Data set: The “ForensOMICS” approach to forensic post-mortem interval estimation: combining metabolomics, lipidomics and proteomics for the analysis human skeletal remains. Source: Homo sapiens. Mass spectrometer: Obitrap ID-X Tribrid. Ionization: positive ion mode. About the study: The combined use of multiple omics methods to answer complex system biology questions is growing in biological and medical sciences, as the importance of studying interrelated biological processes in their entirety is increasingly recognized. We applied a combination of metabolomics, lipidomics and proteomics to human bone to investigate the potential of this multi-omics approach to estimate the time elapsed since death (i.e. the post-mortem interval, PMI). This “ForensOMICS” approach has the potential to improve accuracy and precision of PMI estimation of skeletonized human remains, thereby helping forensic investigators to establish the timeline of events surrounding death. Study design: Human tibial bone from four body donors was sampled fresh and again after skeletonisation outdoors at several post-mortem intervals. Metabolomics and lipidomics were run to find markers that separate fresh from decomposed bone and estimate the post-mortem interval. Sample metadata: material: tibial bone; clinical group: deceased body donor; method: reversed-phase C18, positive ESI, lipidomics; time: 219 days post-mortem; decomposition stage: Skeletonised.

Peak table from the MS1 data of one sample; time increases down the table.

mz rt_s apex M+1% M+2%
566.477 465 1.4e6 43 -
786.600 467 1.4e6 56 -
591.581 469 1.5e6 47 -
636.639 469 9.9e5 44 -
738.623 471 2.4e6 54 19
564.534 471 1.3e6 49 -
705.613 471 9.0e5 60 -
706.495 474 1.5e6 - -
773.536 474 1.4e6 69 -
663.453 475 2.2e8 47 12
680.479 475 1.9e8 47 11
708.510 476 1.2e8 48 -
736.542 476 4.4e6 47 -
711.518 476 2.7e6 - -
722.526 476 2.0e6 42 15
707.492 476 1.8e6 - -
731.490 476 1.1e6 - -
685.434 477 1.1e7 45 13
710.517 478 1.4e7 - -
751.553 478 9.5e5 49 -
701.409 478 8.5e5 - -
774.600 480 3.8e6 41 10
800.615 481 8.5e6 50 13
505.390 481 1.1e6 - -
686.628 482 4.1e6 49 10
541.538 482 1.0e6 19 -
422.383 482 1.0e6 - -
641.571 482 8.7e5 45 -
540.534 484 2.4e6 - -
799.556 484 1.2e6 - -
834.613 484 1.1e6 - -
1080.796 484 8.7e5 - -
703.539 484 9.5e5 - -
668.481 484 8.5e5 - -
601.471 484 8.2e5 - -
552.534 490 2.3e6 37 9
534.524 490 1.1e6 42 -
540.534 494 4.5e6 36 7
550.628 494 3.6e6 41 9
772.583 494 8.8e5 47 -
788.615 494 4.0e6 46 11
785.652 494 2.3e6 55 17
732.548 494 1.5e6 - -
758.568 494 1.1e6 48 -
759.636 497 2.0e6 47 17
546.524 497 1.2e6 37 -
811.667 499 3.1e6 54 14
566.550 499 1.5e6 38 -
785.652 502 1.8e6 - -
684.202 502 1.4e6 62 48
690.530 502 1.3e6 47 -
505.509 503 1.6e6 30 -
451.499 503 8.4e5 36 -
788.617 507 1.7e6 59 11
489.514 508 1.5e6 35 -
814.631 512 1.9e7 54 17
566.550 515 6.7e6 37 -
548.539 515 3.2e6 50 8
588.532 515 1.8e6 40 -
568.564 515 1.6e6 46 11
716.618 515 9.4e5 50 -
704.546 516 1.3e6 59 10
799.667 517 3.2e6 46 16
744.649 518 9.1e5 - -
563.402 518 8.8e5 - -
378.358 518 8.2e5 - -
773.652 520 1.1e6 48 -
592.565 521 1.4e6 44 8
756.664 521 2.9e6 53 19
802.631 524 1.5e6 49 13
786.599 525 1.6e6 46 -
672.613 525 1.4e6 51 12
714.660 528 1.8e6 41 12
724.488 530 4.6e6 41 12
679.430 531 3.0e6 46 12
568.565 532 9.3e5 38 -
565.566 532 1.1e6 40 -
565.518 533 1.3e6 42 -
610.576 534 1.2e6 43 23
846.693 535 9.8e5 47 21
813.683 537 1.6e7 53 15
758.221 538 1.3e6 67 64
787.668 540 6.7e6 53 -
789.674 541 9.0e5 - -
662.586 542 9.7e5 51 17
686.628 546 1.5e6 50 17
576.534 546 1.4e6 35 -
548.503 547 6.4e6 37 7
638.571 549 8.3e5 45 -
727.623 551 2.1e6 48 -
533.540 552 4.9e6 32 6
810.680 552 1.8e6 50 19
479.530 552 1.7e6 31 -
815.698 552 1.0e6 56 14
728.655 552 8.8e5 71 -
517.545 557 4.4e6 35 6
741.638 557 2.5e6 55 17
723.627 557 8.8e5 61 -
786.695 557 8.7e5 70 -
594.581 558 3.2e6 40 12
576.570 558 1.1e6 38 10
656.618 558 6.6e6 42 10
678.599 558 9.9e5 43 10
646.612 559 2.2e6 47 11
801.683 560 2.9e6 54 15
620.597 562 1.9e6 50 11
768.668 564 8.3e5 48 -
700.644 566 1.8e7 46 12
727.622 566 2.0e6 50 14
794.685 566 1.7e6 - -
772.680 566 9.7e5 50 17
534.503 566 1.7e6 37 8
722.626 566 1.6e6 68 23
709.612 566 9.8e5 56 17
856.679 568 1.4e6 65 21
832.239 568 1.3e6 74 64
766.654 569 1.1e6 - -
793.611 569 1.1e6 52 18
795.688 569 8.9e5 36 -
871.571 570 4.3e6 58 19
820.701 573 8.9e5 55 20
640.623 573 1.4e6 45 9
616.602 573 8.4e5 - -
634.612 574 3.4e6 48 12
741.638 575 1.5e6 55 -
670.634 578 5.0e6 49 13
608.597 578 9.6e5 44 -
815.699 578 1.0e7 53 15
682.634 578 1.4e6 42 -
596.597 581 8.8e5 37 -
535.506 581 2.2e6 36 -
828.691 581 2.1e6 48 14
744.591 582 1.9e6 55 18
714.660 583 9.9e5 57 16
724.623 585 1.5e6 56 -
908.766 587 1.5e6 58 15
812.696 589 1.5e6 58 18
727.565 590 9.7e5 48 -
749.546 590 8.3e5 46 17
772.622 591 6.5e6 51 15
744.591 591 5.5e6 51 14
726.638 591 2.2e6 - -
560.518 591 1.9e6 39 12
723.628 591 8.6e5 - -
670.610 592 2.8e6 48 -
648.628 593 2.0e7 49 12
630.618 593 4.8e6 51 22
693.685 593 1.4e6 57 13
906.257 593 1.2e6 86 71
654.638 593 9.5e5 44 -
561.571 593 1.9e6 44 11
743.563 593 1.7e6 - -
620.576 593 1.1e6 47 -
709.612 593 8.8e5 52 -
727.623 594 2.5e6 49 -
644.595 594 1.4e6 42 -
772.680 594 1.2e6 50 -
684.649 595 4.4e7 46 11
622.612 595 1.6e7 41 10
604.602 595 4.5e6 39 17
706.631 595 3.0e6 46 10
994.810 595 1.2e6 54 22
667.670 595 9.6e5 44 -
729.707 596 1.3e6 - -
647.458 597 4.7e8 46 11
545.576 597 3.0e6 37 -
648.397 597 1.2e6 - -
556.441 600 3.0e6 - -
792.060 600 2.1e6 - -
800.057 600 1.0e6 88 -
578.078 600 8.5e5 63 -
821.568 600 8.3e5 - -
813.572 600 2.9e6 39 -
527.402 600 2.6e6 - -
660.484 600 2.4e6 - -
726.523 600 2.2e6 - -
728.675 600 2.1e6 51 19
680.479 600 2.0e6 - -
601.941 600 1.8e6 10 -
835.584 600 1.6e6 48 -
615.486 600 1.6e6 42 -
948.718 600 1.4e6 39 -
778.045 600 1.3e6 61 -
563.068 600 1.2e6 - -
904.691 600 1.2e6 - -
622.104 600 1.2e6 - -
664.458 600 1.1e6 17 -
747.566 600 1.1e6 - -
533.717 600 1.1e6 - -
469.393 600 1.1e6 - -
858.600 600 1.0e6 - -
584.436 600 1.0e6 37 -
932.787 600 1.0e6 51 -
1168.847 600 9.9e5 - -
923.636 600 9.6e5 102 -
879.610 600 9.5e5 109 -
866.097 600 9.0e5 - -
843.581 600 9.0e5 - -
540.410 600 8.9e5 - -
597.750 600 8.6e5 57 -
